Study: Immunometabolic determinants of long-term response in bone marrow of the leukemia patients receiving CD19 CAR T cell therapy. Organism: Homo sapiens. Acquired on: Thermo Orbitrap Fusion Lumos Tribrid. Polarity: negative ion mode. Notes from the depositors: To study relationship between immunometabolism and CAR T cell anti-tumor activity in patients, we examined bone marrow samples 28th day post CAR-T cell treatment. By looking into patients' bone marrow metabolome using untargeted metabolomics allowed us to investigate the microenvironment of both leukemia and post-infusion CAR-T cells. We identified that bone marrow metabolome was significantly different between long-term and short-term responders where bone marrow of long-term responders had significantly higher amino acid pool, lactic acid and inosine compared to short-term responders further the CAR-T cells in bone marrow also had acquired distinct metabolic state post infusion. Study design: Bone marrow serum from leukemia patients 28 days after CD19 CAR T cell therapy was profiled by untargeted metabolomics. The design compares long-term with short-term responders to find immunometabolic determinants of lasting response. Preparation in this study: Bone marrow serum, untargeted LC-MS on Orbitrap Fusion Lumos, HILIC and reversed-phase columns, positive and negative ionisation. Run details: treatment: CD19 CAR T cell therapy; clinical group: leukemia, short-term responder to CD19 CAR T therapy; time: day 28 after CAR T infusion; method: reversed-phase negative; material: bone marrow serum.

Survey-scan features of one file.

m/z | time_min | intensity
562.7270 | 0.04 | 1.1e6
599.7174 | 0.04 | 9.2e5
708.6581 | 0.04 | 7.5e5
780.5879 | 0.04 | 3.9e5
194.9053 | 0.04 | 3.7e5
338.8402 | 0.04 | 3.4e5
560.7317 | 0.04 | 2.9e5
618.7646 | 0.04 | 2.8e5
597.7217 | 0.04 | 2.6e5
561.7306 | 0.04 | 2.5e5
706.6620 | 0.04 | 2.5e5
192.9327 | 0.04 | 2.4e5
707.6610 | 0.04 | 2.4e5
817.5778 | 0.04 | 2.3e5
621.7109 | 0.04 | 2.0e5
150.9156 | 0.04 | 1.9e5
612.7481 | 0.04 | 1.9e5
654.6788 | 0.04 | 1.8e5
587.6927 | 0.04 | 1.8e5
384.8458 | 0.04 | 1.8e5
123.9465 | 0.05 | 1.3e6
105.9359 | 0.05 | 5.4e5
414.8017 | 0.05 | 4.8e5
466.8169 | 0.05 | 4.6e5
472.7607 | 0.05 | 3.6e5
415.8008 | 0.05 | 3.4e5
342.8713 | 0.05 | 3.2e5
472.8338 | 0.05 | 2.6e5
544.6904 | 0.05 | 1.9e5
320.8865 | 0.06 | 5.2e5
408.8233 | 0.06 | 3.4e5
318.8676 | 0.06 | 3.4e5
343.8703 | 0.06 | 2.9e5
348.8435 | 0.06 | 2.6e5
207.9187 | 0.06 | 1.8e5
258.9158 | 0.07 | 5.2e5
451.7913 | 0.07 | 2.6e5
304.9091 | 0.07 | 1.9e5
298.8352 | 0.07 | 1.8e5
324.8348 | 0.07 | 1.8e5
667.7050 | 0.08 | 2.5e5
102.9336 | 0.10 | 2.2e5
464.7984 | 0.10 | 1.8e5
466.7948 | 0.11 | 3.4e5
192.9288 | 0.11 | 3.3e5
494.7903 | 0.11 | 2.6e5
601.7177 | 0.11 | 2.3e5
607.7251 | 0.11 | 2.3e5
180.8997 | 0.12 | 1.1e6
136.9098 | 0.12 | 7.5e5
521.7738 | 0.12 | 5.8e5
182.8967 | 0.12 | 3.4e5
138.9069 | 0.12 | 2.4e5
170.8710 | 0.12 | 2.4e5
420.7901 | 0.14 | 2.5e5
496.7890 | 0.15 | 1.9e5
370.7914 | 0.16 | 1.8e5
132.8679 | 0.17 | 9.7e5
498.7841 | 0.17 | 9.2e5
461.7947 | 0.17 | 5.1e5
305.8609 | 0.17 | 4.9e5
375.8434 | 0.17 | 4.8e5
290.8538 | 0.17 | 4.3e5
455.7870 | 0.17 | 3.8e5
297.8273 | 0.17 | 3.2e5
136.8629 | 0.17 | 2.8e5
346.8664 | 0.17 | 2.3e5
263.8660 | 0.17 | 2.2e5
385.8332 | 0.17 | 2.2e5
412.8545 | 0.17 | 2.1e5
134.8654 | 0.18 | 7.7e5
126.8810 | 0.18 | 2.0e5
469.7814 | 0.23 | 3.8e5
407.7816 | 0.24 | 3.4e5
190.8885 | 0.25 | 2.2e5
180.9735 | 0.26 | 5.2e5
500.7837 | 0.28 | 2.6e5
159.8939 | 0.30 | 2.1e5
348.8608 | 0.30 | 1.8e5
239.9030 | 0.31 | 1.2e6
178.9779 | 0.31 | 4.6e5
309.8567 | 0.31 | 4.0e5
209.9268 | 0.31 | 4.0e5
162.8935 | 0.31 | 3.0e5
163.9415 | 0.31 | 2.5e5
160.8928 | 0.31 | 2.1e5
424.1146 | 0.31 | 1.8e5
118.9269 | 0.31 | 3.2e5
350.8584 | 0.31 | 2.8e5
197.9025 | 0.31 | 2.7e5
154.9743 | 0.31 | 1.8e5
206.9727 | 0.35 | 5.8e5
216.8537 | 0.43 | 2.6e5
342.8250 | 0.44 | 1.9e5
129.9364 | 0.47 | 8.4e5
173.9262 | 0.47 | 6.5e5
101.9411 | 0.47 | 6.3e5
311.8336 | 0.47 | 1.8e5
114.9342 | 0.51 | 5.3e5
135.9021 | 0.51 | 4.5e5
125.8732 | 0.51 | 2.7e5
261.8509 | 0.51 | 1.1e6
233.9309 | 0.51 | 6.3e5
236.9290 | 0.51 | 4.3e5
285.9085 | 0.51 | 4.2e5
389.8644 | 0.51 | 1.8e5
420.8415 | 0.54 | 4.7e5
315.8640 | 0.55 | 1.0e6
118.9269 | 0.55 | 3.6e5
356.8306 | 0.56 | 3.0e5
119.9075 | 0.56 | 2.8e5
378.7785 | 0.57 | 3.5e5
121.0444 | 0.62 | 2.8e5
152.1169 | 0.62 | 2.1e5
129.0557 | 0.62 | 1.8e5
313.8688 | 0.64 | 1.9e5
100.9336 | 0.65 | 1.0e6
144.9235 | 0.65 | 9.1e5
215.8685 | 0.65 | 7.0e5
205.8397 | 0.65 | 4.4e5
217.8656 | 0.65 | 4.4e5
163.8975 | 0.65 | 2.1e5
172.9372 | 0.69 | 1.1e6
207.8368 | 0.69 | 4.0e5
278.8741 | 0.69 | 2.2e5
287.8691 | 0.69 | 1.9e5
224.8613 | 0.70 | 5.7e5
383.8516 | 0.71 | 3.2e5
154.9466 | 0.71 | 2.7e5
170.9416 | 0.72 | 1.1e6
196.9411 | 0.72 | 7.2e5
197.9403 | 0.72 | 6.8e5
199.9363 | 0.72 | 4.4e5
142.9466 | 0.72 | 3.8e5
329.8386 | 0.72 | 2.0e5
248.9188 | 0.73 | 3.9e5
188.9077 | 0.73 | 2.5e5
114.9517 | 0.75 | 6.5e5
171.9412 | 0.75 | 1.9e5
202.9133 | 0.76 | 2.7e5
134.8947 | 0.78 | 4.4e5
229.8743 | 0.78 | 2.5e5
157.8631 | 0.78 | 1.9e5
482.8117 | 0.80 | 5.1e5
445.8219 | 0.80 | 3.9e5
369.8609 | 0.80 | 2.5e5
391.8089 | 0.80 | 2.4e5
275.9059 | 0.81 | 6.9e5
320.8866 | 0.81 | 6.7e5
612.7695 | 0.81 | 2.1e5
327.8984 | 0.81 | 1.9e5
291.8837 | 0.82 | 7.0e5
450.8446 | 0.82 | 3.7e5
166.9244 | 0.82 | 3.6e5
452.8450 | 0.82 | 3.6e5
312.9169 | 0.82 | 3.4e5
582.8024 | 0.82 | 2.3e5
174.9464 | 0.82 | 2.2e5
296.8821 | 0.82 | 2.2e5
148.9498 | 0.82 | 1.8e5
363.8888 | 0.82 | 1.8e5
458.8526 | 0.83 | 1.3e6
330.8390 | 0.83 | 9.5e5
588.8106 | 0.83 | 8.5e5
535.8220 | 0.83 | 7.7e5
405.8643 | 0.83 | 7.7e5
294.8852 | 0.83 | 6.4e5
438.8650 | 0.83 | 5.9e5
538.8290 | 0.83 | 4.2e5
408.8723 | 0.83 | 3.1e5
444.8197 | 0.83 | 2.9e5
432.8536 | 0.83 | 2.8e5
200.8810 | 0.83 | 2.2e5
580.8024 | 0.83 | 2.0e5
552.8459 | 0.83 | 1.9e5
130.9661 | 0.83 | 1.8e5
574.7774 | 0.83 | 1.8e5
678.8105 | 0.84 | 1.3e6
551.7995 | 0.84 | 1.3e6
532.8749 | 0.84 | 9.6e5
308.9069 | 0.84 | 8.3e5
681.7577 | 0.84 | 7.3e5
495.8430 | 0.84 | 4.6e5
718.7690 | 0.84 | 3.8e5
302.8957 | 0.84 | 3.1e5
522.8524 | 0.84 | 2.9e5
652.8112 | 0.84 | 2.9e5
392.8949 | 0.84 | 2.7e5
575.7798 | 0.84 | 2.5e5
424.8435 | 0.84 | 2.5e5
176.9520 | 0.84 | 2.4e5
698.7813 | 0.84 | 2.3e5
811.7153 | 0.84 | 2.3e5
326.8992 | 0.84 | 2.0e5
324.8821 | 0.84 | 1.9e5
519.8444 | 0.84 | 1.8e5
164.9273 | 0.85 | 1.0e6
460.7972 | 0.85 | 5.2e5
665.7806 | 0.85 | 4.7e5
824.7454 | 0.85 | 4.4e5
278.9075 | 0.85 | 4.4e5
808.7679 | 0.85 | 4.4e5
442.8751 | 0.85 | 4.4e5
662.8332 | 0.85 | 3.6e5
572.8327 | 0.85 | 3.5e5
668.7879 | 0.85 | 3.1e5
218.9823 | 0.85 | 3.0e5
795.7378 | 0.85 | 2.7e5
230.9089 | 0.85 | 2.5e5
702.7911 | 0.85 | 2.3e5
792.7905 | 0.85 | 2.3e5
348.9403 | 0.85 | 1.9e5
590.7552 | 0.85 | 1.9e5
178.9490 | 0.86 | 8.4e5
568.8228 | 0.86 | 3.4e5
314.8615 | 0.86 | 2.9e5
422.8878 | 0.86 | 2.5e5
562.8111 | 0.86 | 1.9e5
616.8403 | 0.87 | 1.2e6
130.9836 | 0.87 | 9.6e5
619.7872 | 0.87 | 6.0e5
762.7751 | 0.87 | 5.0e5
746.7979 | 0.87 | 4.7e5
603.8096 | 0.87 | 3.8e5
600.8628 | 0.87 | 2.9e5
292.9295 | 0.87 | 2.4e5
749.7447 | 0.87 | 1.9e5
590.8395 | 0.87 | 1.8e5
700.8048 | 0.88 | 1.3e6
684.8274 | 0.88 | 7.7e5
489.8291 | 0.88 | 7.2e5
396.8818 | 0.88 | 6.9e5
268.8683 | 0.88 | 5.3e5
433.8733 | 0.88 | 5.0e5
526.8402 | 0.88 | 4.8e5
118.9662 | 0.88 | 4.7e5
359.8711 | 0.88 | 4.5e5
398.8264 | 0.88 | 3.1e5
473.8516 | 0.88 | 2.9e5
506.8531 | 0.88 | 2.1e5
586.8181 | 0.88 | 2.0e5
376.8947 | 0.88 | 1.9e5
501.8615 | 0.89 | 4.1e5
563.8327 | 0.89 | 3.9e5
371.9009 | 0.90 | 1.0e6
334.9114 | 0.90 | 9.2e5
764.8474 | 0.90 | 8.8e5
916.8010 | 0.90 | 8.4e5
439.8889 | 0.90 | 8.2e5
402.8990 | 0.90 | 6.6e5
783.8341 | 0.90 | 5.8e5
984.7881 | 0.90 | 5.4e5
470.8866 | 0.90 | 5.4e5
569.8484 | 0.90 | 2.8e5
637.8371 | 0.90 | 2.7e5
540.8189 | 0.90 | 2.4e5
820.8372 | 0.91 | 1.3e6
802.8169 | 0.91 | 1.1e6
666.8424 | 0.91 | 9.9e5
598.8549 | 0.91 | 9.1e5
684.8624 | 0.91 | 8.9e5
507.8759 | 0.91 | 7.9e5
530.8671 | 0.91 | 7.6e5
812.8485 | 0.91 | 7.4e5
760.8391 | 0.91 | 6.5e5
846.8422 | 0.91 | 6.3e5
744.8614 | 0.91 | 5.7e5
394.8911 | 0.91 | 5.5e5
788.8450 | 0.91 | 5.2e5
575.8635 | 0.91 | 5.1e5
643.8514 | 0.91 | 4.9e5
462.8794 | 0.91 | 4.5e5
787.3448 | 0.91 | 4.3e5
478.8480 | 0.91 | 4.2e5
410.8607 | 0.91 | 4.1e5
692.8516 | 0.91 | 4.0e5
546.8356 | 0.91 | 4.0e5
855.3325 | 0.91 | 3.9e5
342.8728 | 0.91 | 3.9e5
711.8373 | 0.91 | 3.8e5
852.8191 | 0.91 | 3.5e5
750.7988 | 0.91 | 3.5e5
614.8237 | 0.91 | 2.9e5
396.8915 | 0.91 | 2.4e5
847.8097 | 0.91 | 2.0e5
770.8658 | 0.92 | 1.2e6
734.8294 | 0.92 | 1.1e6
722.3664 | 0.92 | 1.0e6
1058.7929 | 0.92 | 1.0e6
824.3471 | 0.92 | 9.8e5
888.8240 | 0.92 | 9.3e5
688.3726 | 0.92 | 8.7e5
838.8534 | 0.92 | 7.7e5
1095.7954 | 0.92 | 7.6e5
938.7919 | 0.92 | 7.4e5
870.8038 | 0.92 | 7.3e5
956.8165 | 0.92 | 7.3e5
1126.7796 | 0.92 | 6.4e5
906.8406 | 0.92 | 5.0e5
828.8264 | 0.92 | 4.8e5
880.8355 | 0.92 | 4.4e5
896.8126 | 0.92 | 4.3e5
661.8640 | 0.92 | 4.1e5
737.8372 | 0.92 | 3.8e5
716.8435 | 0.92 | 3.7e5
1194.7684 | 0.92 | 2.9e5
818.7867 | 0.92 | 2.5e5
756.3596 | 0.93 | 1.3e6
993.8139 | 0.93 | 1.3e6
831.8327 | 0.93 | 1.2e6
729.8515 | 0.93 | 1.2e6
1027.8076 | 0.93 | 1.1e6
790.3536 | 0.93 | 1.1e6
763.8449 | 0.93 | 1.0e6
1061.8016 | 0.93 | 9.9e5
781.8637 | 0.93 | 9.5e5
713.8762 | 0.93 | 8.2e5
619.8833 | 0.93 | 7.7e5
695.8577 | 0.93 | 7.0e5
926.3279 | 0.93 | 6.8e5
679.8823 | 0.93 | 6.2e5
960.3221 | 0.93 | 6.0e5
1069.7880 | 0.93 | 5.3e5
805.8238 | 0.93 | 5.2e5
1001.8015 | 0.93 | 5.1e5
654.3794 | 0.93 | 4.7e5
1028.3086 | 0.93 | 4.7e5
866.3272 | 0.93 | 4.7e5
1035.7954 | 0.93 | 4.6e5
850.3521 | 0.93 | 4.6e5
856.8310 | 0.93 | 4.5e5
1103.7820 | 0.93 | 4.5e5
1062.3023 | 0.93 | 4.4e5
748.3703 | 0.93 | 4.4e5
816.3584 | 0.93 | 3.9e5
900.3221 | 0.93 | 3.6e5
798.3401 | 0.93 | 3.4e5
764.3470 | 0.93 | 3.2e5
854.3307 | 0.93 | 3.0e5
1137.7747 | 0.93 | 2.9e5
934.3151 | 0.93 | 2.9e5
847.3440 | 0.93 | 2.8e5
820.3371 | 0.93 | 2.6e5
844.8360 | 0.93 | 1.9e5
858.3407 | 0.94 | 1.1e6
815.8572 | 0.94 | 1.1e6
849.8505 | 0.94 | 1.1e6
178.2956 | 0.94 | 1.0e6
747.8694 | 0.94 | 9.9e5
899.8196 | 0.94 | 9.3e5
933.8137 | 0.94 | 9.2e5
892.3340 | 0.94 | 8.9e5
883.8444 | 0.94 | 7.8e5
1129.7878 | 0.94 | 6.2e5
967.8073 | 0.94 | 6.0e5
917.8383 | 0.94 | 6.0e5
1163.7814 | 0.94 | 5.1e5
994.3155 | 0.94 | 5.1e5
742.9700 | 0.94 | 5.0e5
985.8250 | 0.94 | 4.8e5
839.8177 | 0.94 | 4.4e5
832.3346 | 0.94 | 4.1e5
873.8125 | 0.94 | 4.0e5
1053.8095 | 0.94 | 3.5e5
813.8539 | 0.94 | 3.4e5
974.8276 | 0.94 | 3.3e5
941.7989 | 0.94 | 2.9e5
500.9152 | 0.94 | 2.9e5
884.3457 | 0.94 | 2.8e5
886.7736 | 0.94 | 2.6e5
960.9477 | 0.94 | 2.4e5
952.3328 | 0.94 | 2.0e5
1197.7754 | 0.95 | 3.6e5
745.8665 | 0.95 | 3.1e5
512.8748 | 0.95 | 2.9e5
722.8621 | 0.96 | 5.9e5
654.8724 | 0.96 | 5.0e5
246.9449 | 0.96 | 4.8e5
835.9024 | 0.96 | 3.7e5
979.4853 | 0.97 | 7.6e5
1065.1455 | 0.97 | 7.2e5
1183.7756 | 0.97 | 6.5e5
1048.1413 | 0.97 | 5.6e5
1155.7958 | 0.97 | 5.3e5
809.3367 | 0.97 | 4.7e5
892.9597 | 0.97 | 4.4e5
450.9078 | 0.97 | 3.9e5
869.8947 | 0.97 | 3.7e5
157.0119 | 0.97 | 3.1e5
494.9113 | 0.97 | 2.7e5
949.8276 | 0.97 | 2.3e5
1070.1351 | 0.98 | 1.2e6
1042.1481 | 0.98 | 1.2e6
1133.2994 | 0.98 | 1.1e6
1302.7640 | 0.98 | 1.1e6
623.3938 | 0.98 | 1.0e6
1024.8071 | 0.98 | 1.0e6
1092.7963 | 0.98 | 9.8e5
1114.7777 | 0.98 | 9.8e5
974.1602 | 0.98 | 9.7e5
